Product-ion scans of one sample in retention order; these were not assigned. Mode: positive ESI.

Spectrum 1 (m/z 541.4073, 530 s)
541.409[100],539.567[8],539.385[12],539.345[9],539.274[18],538.529[16],538.339[8],508.406[7],497.291[7],456.974[10],433.385[8],411.256[8],401.339[8],390.752[8],387.365[11],387.140[10],378.246[9],359.169[8],341.154[9],319.201[10],311.295[9],301.157[11],300.311[7],292.094[8],282.282[21],251.085[7],223.130[8],189.077[8],161.010[8],159.071[8],145.087[9],143.106[11],142.027[19],137.127[8],111.118[9],99.084[8]

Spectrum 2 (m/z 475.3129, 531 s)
475.313[100],473.350[10],473.308[13],473.282[12],472.331[9],447.394[8],435.355[9],435.305[10],434.313[7],433.315[9],433.290[12],414.313[6],384.211[6],375.217[11],361.708[6],347.140[6],321.026[7],309.187[7],301.096[6],295.116[6],277.109[6],240.116[8],232.883[7],230.011[7],228.209[7],227.199[8],218.100[6],198.992[9],197.012[12],195.996[7],177.110[6],171.010[12],157.127[6],152.057[9],116.994[6],98.983[50]

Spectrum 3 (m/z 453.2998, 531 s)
453.300[100],451.321[7],437.214[5],434.295[4],433.309[6],409.267[10],383.021[7],365.238[7],331.201[6],313.267[6],311.280[5],293.144[5],287.173[6],278.111[6],277.097[15],267.157[6],267.090[4],265.157[5],260.077[6],259.096[5],236.093[8],233.075[12],229.107[5],228.198[5],227.205[11],219.240[6],218.099[5],189.044[7],188.045[5],187.034[7],176.066[10],171.138[5],165.066[6],146.024[7],103.079[6],98.986[13]

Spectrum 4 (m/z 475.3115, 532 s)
475.312[100],473.311[24],472.331[10],459.388[7],435.350[10],427.108[6],384.246[5],343.242[5],325.185[6],321.117[6],295.167[6],287.166[10],277.099[9],265.157[7],253.050[7],251.081[19],233.070[11],230.133[7],227.195[11],212.056[7],209.091[5],207.061[7],201.156[6],198.011[6],197.845[6],180.994[5],179.004[7],172.015[6],171.008[13],165.090[5],163.028[9],152.114[6],152.059[6],122.011[6],121.015[11],98.984[57]

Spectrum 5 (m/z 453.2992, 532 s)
453.296[100],451.219[4],420.831[3],411.173[3],409.247[4],408.269[5],365.149[4],353.216[3],321.726[3],313.155[2],312.179[3],310.693[3],309.669[4],273.149[3],251.100[3],240.103[3],233.069[4],227.200[13],217.119[3],209.096[3],207.065[8],195.054[3],187.033[3],183.181[5],175.014[3],174.063[6],167.010[3],163.025[7],161.064[3],152.062[3],145.098[2],139.053[3],133.087[3],117.098[4],98.983[9],85.102[3]

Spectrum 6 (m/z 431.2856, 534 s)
431.284[82],429.380[5],429.319[11],429.288[8],403.380[3],395.241[3],388.789[3],368.292[3],319.122[3],308.169[4],289.305[4],287.168[5],251.077[6],245.147[3],242.229[3],229.000[3],227.200[17],213.013[3],210.992[5],207.054[9],204.072[3],201.128[3],197.015[5],195.142[4],194.997[4],189.043[5],175.069[3],174.072[4],167.067[4],165.090[3],151.075[3],139.049[3],134.056[3],113.130[3],98.983[100],85.102[4]

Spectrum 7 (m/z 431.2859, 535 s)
431.285[100],429.782[6],429.368[4],429.321[14],429.285[9],428.341[5],415.325[4],391.168[5],378.774[4],365.153[6],347.278[4],309.185[5],295.240[4],292.924[5],283.269[5],281.098[4],277.097[5],267.172[5],265.153[6],251.080[8],227.203[17],214.986[5],198.010[4],196.089[4],194.996[8],177.093[4],175.111[5],175.075[4],167.071[8],165.064[4],161.063[4],152.062[4],145.013[5],126.042[4],98.984[86],85.098[5]

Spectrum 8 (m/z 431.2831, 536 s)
431.285[100],429.330[17],429.289[17],415.237[6],359.208[5],340.199[5],339.224[5],321.219[4],321.121[11],312.295[8],311.296[4],304.165[3],287.175[12],277.094[5],277.049[3],265.159[8],255.204[4],251.078[6],244.158[6],243.145[4],228.206[4],227.193[5],218.093[4],207.056[3],205.088[7],196.977[5],181.037[4],175.071[3],171.985[4],167.071[6],165.089[9],162.953[4],161.066[5],149.026[5],119.078[3],98.985[96]

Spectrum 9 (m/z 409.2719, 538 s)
409.271[100],407.219[4],407.177[4],376.093[2],364.307[2],361.859[3],343.198[3],334.977[2],321.222[3],321.118[5],316.275[2],289.224[3],279.106[3],277.122[3],275.183[3],265.159[4],257.150[5],256.243[3],252.154[3],251.078[7],245.125[2],227.197[10],197.132[3],196.085[3],191.063[2],183.079[5],174.073[7],168.068[2],163.027[2],161.064[3],153.061[2],152.057[2],126.042[3],125.130[3],103.076[2],98.988[3]

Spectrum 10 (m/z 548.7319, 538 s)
545.420[23],533.414[19],531.488[16],531.397[25],531.302[17],529.424[22],512.486[21],506.933[19],464.307[14],391.973[15],375.211[14],319.262[15],316.221[17],298.352[18],290.214[14],251.160[22],249.173[19],233.178[35],215.157[13],177.109[17],176.139[16],175.132[100],175.100[16],157.114[15],155.104[13],146.111[27],146.082[21],137.107[17],117.090[77],115.092[16],115.073[19],113.130[17],93.058[13],87.047[32],81.035[13],77.062[14]

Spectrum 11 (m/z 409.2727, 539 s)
409.274[100],407.299[3],407.207[8],407.180[12],390.335[7],389.339[5],365.254[6],365.145[14],351.177[5],349.292[3],347.145[7],324.179[5],322.239[4],321.124[4],295.112[3],294.867[3],289.183[4],283.258[5],279.241[6],277.095[3],266.850[7],265.154[7],257.142[5],255.235[4],251.080[8],243.923[9],239.144[5],233.063[7],228.206[8],227.199[13],207.051[9],163.031[4],161.063[8],153.071[8],152.059[7]

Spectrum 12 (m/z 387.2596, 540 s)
387.262[100],385.352[17],385.260[46],385.206[9],383.678[12],366.142[11],365.157[74],357.246[8],346.254[10],341.196[15],339.346[67],334.858[12],332.283[17],322.127[8],321.125[11],299.061[9],296.320[9],277.095[32],254.907[14],252.085[8],251.075[9],249.052[12],243.147[41],228.211[14],227.209[10],223.060[7],207.057[8],163.016[15],155.020[11],140.114[14],133.084[11],117.060[9],95.079[12],89.062[11],83.084[13]

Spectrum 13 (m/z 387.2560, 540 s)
387.258[100],385.341[5],385.251[40],372.238[5],365.142[12],361.056[4],349.309[5],341.200[5],339.339[5],321.112[5],318.999[5],303.120[5],296.332[6],296.173[8],294.852[6],287.165[7],277.094[14],265.156[11],262.050[5],251.132[8],251.077[12],237.137[4],228.198[6],227.195[9],223.201[7],207.039[5],189.042[7],188.090[10],183.114[8],172.088[6],163.029[8],152.059[11],133.070[5],123.081[4],98.034[5],83.050[7]

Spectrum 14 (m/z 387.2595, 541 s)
387.258[100],385.354[16],385.289[16],385.253[18],373.195[7],373.163[5],365.143[10],357.676[7],357.230[5],342.188[4],341.197[6],334.249[7],323.126[11],321.139[8],312.273[5],296.172[7],296.006[5],285.288[5],285.133[5],275.155[4],256.234[4],255.234[5],251.076[11],233.070[15],227.204[14],207.058[10],192.078[4],189.045[8],181.036[4],174.077[6],145.021[4],121.102[6],117.089[5],91.057[4],85.102[4],83.049[5]

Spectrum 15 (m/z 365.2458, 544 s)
365.246[100],363.192[10],363.158[7],363.069[4],345.735[4],341.013[7],337.203[5],332.309[7],326.920[3],320.272[3],311.266[6],282.280[4],275.269[5],274.156[5],251.081[18],234.070[6],233.074[8],227.198[7],219.149[4],207.050[4],199.179[9],195.124[4],180.041[5],163.154[6],152.056[5],149.059[3],149.024[4],117.082[5],99.989[5],98.107[5],97.097[6],95.085[5],87.048[4],85.099[5],83.090[6]

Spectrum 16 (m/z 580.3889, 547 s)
580.382[100],578.401[14],577.482[11],577.431[22],577.378[25],563.504[13],562.487[18],562.418[13],561.485[84],560.486[15],407.254[11],405.371[23],372.245[11],371.226[14],324.289[14],299.742[11],297.267[17],296.263[12],285.220[16],282.275[11],277.216[18],257.119[15],256.236[20],255.231[25],247.823[11],244.164[21],240.990[11],157.105[13],139.144[12],137.096[16],135.114[21],117.091[27],99.079[11],95.084[12],81.032[18]

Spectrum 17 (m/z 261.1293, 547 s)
261.131[100],259.290[7],252.924[6],231.892[4],204.087[3],198.180[3],190.068[10],180.086[4],177.128[4],161.105[5],131.002[4],85.102[5]

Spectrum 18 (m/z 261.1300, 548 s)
261.131[100],259.113[8],258.142[5],243.163[4],241.870[3],234.076[5],221.893[4],219.085[3],212.110[4],206.079[3],205.078[4],198.191[4],133.101[3],131.000[3],119.070[4],116.056[5]

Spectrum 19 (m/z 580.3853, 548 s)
580.389[100],578.485[18],578.404[16],577.901[12],577.868[19],577.384[39],565.529[14],562.482[17],561.489[30],559.470[32],509.293[12],419.405[13],412.172[14],405.370[18],373.763[16],324.289[17],311.306[11],302.302[20],282.278[27],279.233[15],254.997[13],244.162[18],240.984[13],235.255[11],233.170[24],227.209[22],210.185[12],191.103[11],167.183[16],150.135[14],147.115[18],125.137[16],121.105[23],95.087[14],81.072[12],81.030[15]

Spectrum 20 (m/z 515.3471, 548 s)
513.512[42],513.274[37],512.500[100],501.850[65],495.501[28],483.250[32],475.963[55],470.134[35],455.332[32],445.123[29],439.366[66],434.161[54],427.172[35],426.261[32],399.227[35],394.158[34],393.373[26],373.264[46],339.221[32],315.255[28],311.199[32],308.186[48],293.131[49],283.262[29],261.154[28],257.223[34],256.270[71],251.046[43],239.149[65],233.193[51],228.206[31],210.182[34],206.876[42],177.123[55],168.918[38],98.981[42]

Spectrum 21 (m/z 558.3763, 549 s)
558.379[100],556.412[19],556.374[45],555.870[40],555.469[18],555.372[26],555.299[11],533.060[11],463.397[19],447.010[12],343.732[12],337.839[13],320.276[12],309.201[12],308.197[11],301.185[12],282.260[18],281.268[12],279.181[13],267.156[11],255.197[11],237.166[12],233.226[14],223.128[11],219.124[12],203.132[24],199.148[18],163.147[15],163.027[11],153.067[16],147.115[12],133.082[11],124.085[48],122.099[11],87.042[21],81.038[14]

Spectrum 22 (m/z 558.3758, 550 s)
558.378[100],556.370[28],555.866[53],555.359[46],555.303[16],543.470[18],543.401[14],520.509[15],519.172[14],515.330[28],503.340[20],495.178[14],463.478[15],446.305[25],433.167[14],395.263[16],339.297[17],321.293[15],284.268[20],280.267[25],264.264[15],263.257[13],262.268[16],255.230[14],244.198[13],238.232[14],219.206[14],187.774[17],187.031[15],151.094[13],149.092[16],138.054[18],124.086[85],121.099[16],87.043[42],84.087[15]

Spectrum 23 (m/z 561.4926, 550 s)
561.489[20],559.473[6],559.383[32],559.324[3],558.879[14],558.374[11],558.245[3],543.490[4],542.495[9],523.442[4],516.321[4],503.333[3],419.391[3],348.728[3],327.341[10],311.307[6],310.311[92],309.329[16],305.246[4],301.210[3],299.307[17],291.205[3],283.273[4],282.278[100],281.294[12],279.236[6],262.254[7],236.191[3],235.178[2],166.092[3],161.131[3],159.117[2],149.136[3],131.090[2],124.086[14],109.102[5]

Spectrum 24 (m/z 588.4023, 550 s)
586.045[61],585.479[68],585.395[42],573.395[41],562.854[34],558.010[100],551.847[35],549.542[38],493.810[33],487.312[31],476.006[33],466.469[61],465.463[68],411.277[30],368.735[34],366.271[69],349.262[69],319.260[31],311.292[33],310.315[76],291.976[31],280.263[31],273.181[44],271.124[49],267.930[34],266.281[36],262.200[53],247.829[39],212.989[32],165.914[31],157.104[31],123.119[43],117.091[73],85.103[58],81.032[36]

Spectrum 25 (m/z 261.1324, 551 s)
261.131[100],231.032[7],219.087[4],197.029[3],191.875[3],188.851[3],174.898[3],147.051[5],132.044[4],114.063[6]

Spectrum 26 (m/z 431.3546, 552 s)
431.355[66],429.376[29],429.280[16],429.072[3],415.270[4],410.030[4],407.937[3],351.211[3],348.269[3],311.288[5],298.239[3],267.174[10],222.221[3],207.100[4],207.078[3],205.133[4],193.085[4],189.088[3],185.157[3],168.075[3],167.070[12],166.094[4],165.091[21],163.149[3],160.096[3],151.074[8],145.069[3],141.161[3],138.068[3],137.095[4],133.062[3],117.054[3],116.996[3],109.101[4],98.984[100],83.086[3]

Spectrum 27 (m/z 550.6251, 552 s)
550.631[100],547.360[3],547.334[3],535.481[5],534.487[7],534.433[4],517.480[4],516.479[4],493.297[3],420.821[3],405.366[3],382.319[5],361.231[4],355.752[3],335.187[3],311.294[5],309.025[3],299.345[7],298.349[10],298.101[4],296.329[3],277.088[4],263.233[3],262.254[6],258.187[3],249.210[3],207.127[4],203.123[4],190.179[4],187.146[3],175.130[6],158.153[5],155.109[3],140.959[4],135.118[5],123.117[3]

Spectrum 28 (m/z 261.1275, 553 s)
261.130[100],236.876[3],234.077[2],231.905[3],231.028[3],165.133[2],164.002[3],159.099[4]

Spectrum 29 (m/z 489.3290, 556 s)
489.328[100],487.359[61],487.315[41],467.314[5],465.288[5],454.310[7],449.010[5],422.800[6],373.227[7],371.037[9],367.225[8],363.082[5],359.729[7],357.752[6],323.168[6],321.121[6],301.685[5],295.108[5],280.102[7],279.162[7],277.220[7],255.236[8],251.074[5],250.246[6],244.087[5],242.125[6],211.087[7],207.051[5],199.169[9],157.013[5],152.060[7],145.015[7],137.915[7],131.025[5],111.116[6],103.032[6]

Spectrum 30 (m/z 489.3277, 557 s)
489.324[100],487.361[52],487.268[11],486.422[5],486.313[3],484.053[5],471.237[3],446.800[4],443.254[4],423.283[6],415.269[5],413.299[5],410.195[5],323.197[5],321.113[7],309.180[3],301.217[4],301.188[7],293.166[4],287.171[5],265.159[3],256.234[3],251.074[7],250.268[4],227.199[7],225.064[3],216.066[3],214.247[3],195.004[4],189.046[6],167.018[7],163.029[3],139.051[5],103.036[3],84.088[5],81.072[3]

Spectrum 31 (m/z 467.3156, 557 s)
467.315[100],465.374[6],465.233[6],465.189[7],464.412[9],447.336[7],431.412[10],431.378[6],422.343[6],421.054[7],419.108[6],365.225[7],352.116[8],324.888[8],323.196[12],323.140[7],322.160[8],285.120[6],283.073[7],255.230[6],251.081[13],248.985[5],239.145[6],228.203[7],225.032[8],213.178[9],207.049[6],204.052[7],193.136[9],193.068[6],185.927[6],174.073[10],169.055[6],122.107[9],95.086[7],89.058[7]

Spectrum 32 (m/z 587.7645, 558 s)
586.050[46],585.467[15],585.263[17],585.069[13],572.457[19],567.503[12],558.017[32],541.391[11],527.292[15],506.093[11],448.323[17],421.245[12],407.297[17],367.270[19],366.911[10],366.264[34],348.261[18],331.149[10],291.213[19],290.168[12],233.174[39],210.898[12],207.023[12],204.152[12],200.167[12],192.143[12],191.795[13],176.140[11],175.132[69],146.111[34],144.100[11],137.105[17],117.091[100],108.083[12],96.080[13],87.048[22]

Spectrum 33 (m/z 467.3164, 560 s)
465.218[100],464.305[20],459.780[20],447.421[23],447.249[24],444.221[55],427.007[26],422.050[19],421.348[32],414.195[23],398.049[21],362.208[34],326.259[30],321.127[21],301.181[26],287.172[32],283.024[22],265.155[24],261.037[24],256.234[36],255.239[20],255.209[18],233.073[26],231.171[21],228.974[26],228.216[36],227.197[86],224.914[27],208.060[26],174.077[24],173.111[29],166.066[31],161.067[33],141.050[24],123.109[21],85.092[29]

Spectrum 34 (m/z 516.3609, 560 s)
516.361[100],514.508[23],514.432[25],514.344[11],513.392[11],507.317[16],499.451[15],495.375[19],491.321[11],486.410[14],475.078[15],469.447[12],431.334[22],419.246[18],412.989[17],378.132[11],373.248[15],362.040[12],309.121[13],301.150[17],299.055[16],282.050[12],239.152[19],228.208[12],227.208[36],197.018[19],177.126[23],171.137[16],167.056[18],165.085[18],155.025[22],148.085[16],133.065[20],125.130[11],118.144[20],85.100[18]

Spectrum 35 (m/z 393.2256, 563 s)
391.193[100],380.680[52],354.253[50],341.240[52],340.760[70],237.093[67],217.072[45],167.042[77],151.094[48],115.114[63],113.131[83]

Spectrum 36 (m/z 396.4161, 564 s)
396.419[100],394.410[3],394.225[19],391.249[8],366.819[4],366.019[3],354.390[5],344.245[5],329.177[3],324.224[4],312.140[4],306.193[5],306.016[3],256.268[4],224.068[6],214.058[5],199.069[3],199.037[4],149.131[5],135.082[8],101.063[7],100.073[4],83.087[5]

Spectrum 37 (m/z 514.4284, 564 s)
514.426[100],512.517[16],512.485[11],512.371[14],511.370[11],511.324[9],503.894[13],494.376[10],490.948[8],451.239[9],450.012[8],429.832[15],395.115[11],370.191[12],350.195[9],346.828[8],321.287[9],314.023[8],313.195[11],290.203[9],284.264[10],284.179[11],283.307[8],283.270[10],270.276[11],265.254[8],256.262[8],215.115[10],198.111[11],197.149[12],188.917[8],185.135[8],181.151[8],150.132[11],121.100[9],81.051[12]

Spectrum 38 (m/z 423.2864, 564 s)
423.286[100],421.361[9],421.229[55],409.148[8],402.273[7],379.770[8],377.313[6],368.216[7],366.157[7],353.215[7],332.203[10],321.125[33],318.191[7],305.206[8],301.679[7],301.188[6],255.230[17],251.080[7],243.149[7],233.066[14],232.052[6],227.200[18],221.056[12],207.055[14],196.085[9],195.123[7],177.117[7],174.076[6],165.164[7],163.030[8],152.057[8],146.983[6],131.069[6],115.077[8],88.045[8],87.046[8]

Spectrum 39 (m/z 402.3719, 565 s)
400.312[100],400.246[90],400.090[31],400.029[35],382.275[38],380.771[46],370.359[35],368.714[39],359.992[25],354.149[23],341.217[58],331.953[30],300.165[34],299.161[24],293.158[49],277.264[35],261.134[25],255.224[31],243.944[34],228.207[25],215.182[51],215.144[38],208.217[37],199.070[27],160.044[38],133.104[39],131.069[37],129.071[49],121.098[39]

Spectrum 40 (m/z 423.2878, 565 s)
423.288[100],421.232[49],416.507[5],409.185[10],365.178[5],363.211[6],358.971[4],347.133[7],337.044[4],323.125[6],322.137[5],321.135[13],313.108[6],309.185[5],303.187[4],303.101[4],298.341[4],279.175[8],277.095[11],259.090[5],255.232[12],252.047[4],251.082[6],249.107[4],239.151[10],234.972[4],227.240[5],227.199[12],223.118[5],221.012[6],199.157[4],196.086[6],174.072[6],168.936[6],161.130[5],121.105[5]

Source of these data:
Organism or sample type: Homo sapiens
MS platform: maXis impact HD
Study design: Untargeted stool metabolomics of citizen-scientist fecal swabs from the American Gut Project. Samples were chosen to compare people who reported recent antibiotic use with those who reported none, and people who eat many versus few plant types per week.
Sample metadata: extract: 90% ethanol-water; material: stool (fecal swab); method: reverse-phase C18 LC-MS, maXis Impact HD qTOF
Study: American Gut Phase 1 - Metabolomics
